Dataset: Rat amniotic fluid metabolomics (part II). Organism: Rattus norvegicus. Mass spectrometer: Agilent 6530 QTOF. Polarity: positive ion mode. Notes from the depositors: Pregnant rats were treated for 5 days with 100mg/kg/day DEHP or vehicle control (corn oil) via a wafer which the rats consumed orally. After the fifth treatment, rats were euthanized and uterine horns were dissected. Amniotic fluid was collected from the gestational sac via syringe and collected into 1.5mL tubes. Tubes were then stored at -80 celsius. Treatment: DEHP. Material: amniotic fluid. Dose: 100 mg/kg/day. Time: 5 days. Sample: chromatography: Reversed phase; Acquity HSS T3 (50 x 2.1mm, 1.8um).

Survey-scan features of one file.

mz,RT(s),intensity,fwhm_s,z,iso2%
147.168,28,1.0e4,3,-,-
152.036,29,8.2e4,3,-,-
128.019,29,1.1e4,3,-,-
110.009,30,9.8e5,3,1,14
151.035,30,4.6e5,3,1,14
223.989,30,6.9e4,3,-,-
224.990,30,2.2e4,3,-,-
225.988,30,2.1e4,3,1,-
265.015,30,1.2e4,3,-,-
251.161,30,9.8e3,3,1,-
66.019,30,9.2e3,3,-,-
114.988,30,8.8e3,3,1,-
146.165,30,1.4e5,6,-,-
147.113,31,4.7e5,2,1,-
130.086,31,9.2e4,2,-,-
203.223,31,7.1e4,3,1,-
133.097,31,3.0e4,2,-,-
215.087,31,1.8e4,2,-,-
116.071,31,1.3e4,2,-,-
84.081,31,1.0e4,2,-,-
129.138,31,9.4e3,5,-,-
373.045,31,1.3e4,2,-,-
64.016,31,1.0e4,2,-,-
169.094,32,6.3e4,3,1,-
259.062,32,2.5e4,3,1,-
272.945,32,2.4e4,3,-,-
408.921,32,1.9e4,2,1,-
509.020,32,1.2e4,2,-,-
340.932,32,1.2e4,3,-,-
476.908,32,9.6e3,3,-,-
544.896,32,9.5e3,3,-,-
441.033,32,9.3e3,2,-,-
90.976,32,1.8e5,3,-,-
158.964,32,1.3e5,3,1,-
327.052,32,9.5e4,3,1,-
430.915,32,8.9e4,2,-,-
362.927,32,7.6e4,2,-,-
498.903,32,4.8e4,2,-,-
566.891,32,4.0e4,2,-,-
531.015,32,3.5e4,2,-,-
634.879,32,2.8e4,2,-,-
463.028,32,2.8e4,2,1,-
294.939,32,2.6e4,3,-,-
395.039,32,2.3e4,3,-,-
666.991,32,1.6e4,2,1,-
734.978,32,1.3e4,2,-,-
802.965,32,1.3e4,2,-,-
227.954,33,1.4e4,2,-,-
191.075,33,1.1e5,3,-,-
478.842,33,1.0e4,3,-,-
177.059,33,9.2e3,4,-,-
249.033,33,8.7e3,2,-,-
427.151,34,3.8e4,2,1,-
208.888,34,1.9e4,3,-,-
359.162,34,1.7e4,2,-,-
495.138,34,9.2e3,3,-,-
197.100,35,2.4e4,2,-,-
256.820,35,8.7e3,2,-,-
221.164,37,1.1e5,2,1,-
193.132,37,7.2e4,2,1,-
140.046,37,6.9e4,2,1,-
292.176,37,4.9e4,2,1,-
260.989,37,3.5e4,3,-,-
104.087,37,3.4e4,2,1,-
318.948,37,2.0e4,2,-,-
378.905,37,1.5e4,2,-,-
376.907,37,1.4e4,2,-,-
262.986,37,1.3e4,3,-,-
320.945,37,1.2e4,2,-,-
151.122,37,9.4e3,2,-,-
61.023,38,5.0e5,2,1,-
257.125,38,1.1e5,2,1,-
121.051,38,5.7e4,2,-,-
306.191,38,2.8e4,2,-,-
279.169,38,1.3e4,2,-,-
235.143,38,1.1e4,2,-,-
203.127,38,1.2e5,2,-,-
249.134,38,1.1e5,2,1,-
154.037,38,8.0e4,3,-,-
320.208,38,4.9e4,2,-,-
136.027,38,2.7e4,3,-,-
180.992,38,1.2e4,3,-,-
176.018,38,1.1e4,3,-,-
132.056,39,3.9e5,3,1,1
90.036,39,1.5e4,3,-,-
170.014,39,1.5e4,3,-,-
138.033,39,1.3e5,2,1,-
283.142,39,4.8e4,2,1,-
346.224,39,3.5e4,3,-,-
160.014,39,3.3e4,2,-,-
365.086,39,2.1e4,2,-,-
335.075,40,1.6e4,2,-,-
527.144,40,1.3e4,3,1,-
303.205,40,8.6e3,2,-,-
130.078,42,2.1e4,3,-,-
249.147,42,1.0e4,3,-,-
236.990,43,6.2e4,3,1,-
162.104,43,2.4e4,3,-,-
258.973,43,1.4e4,3,1,-
472.983,43,9.4e3,3,1,-
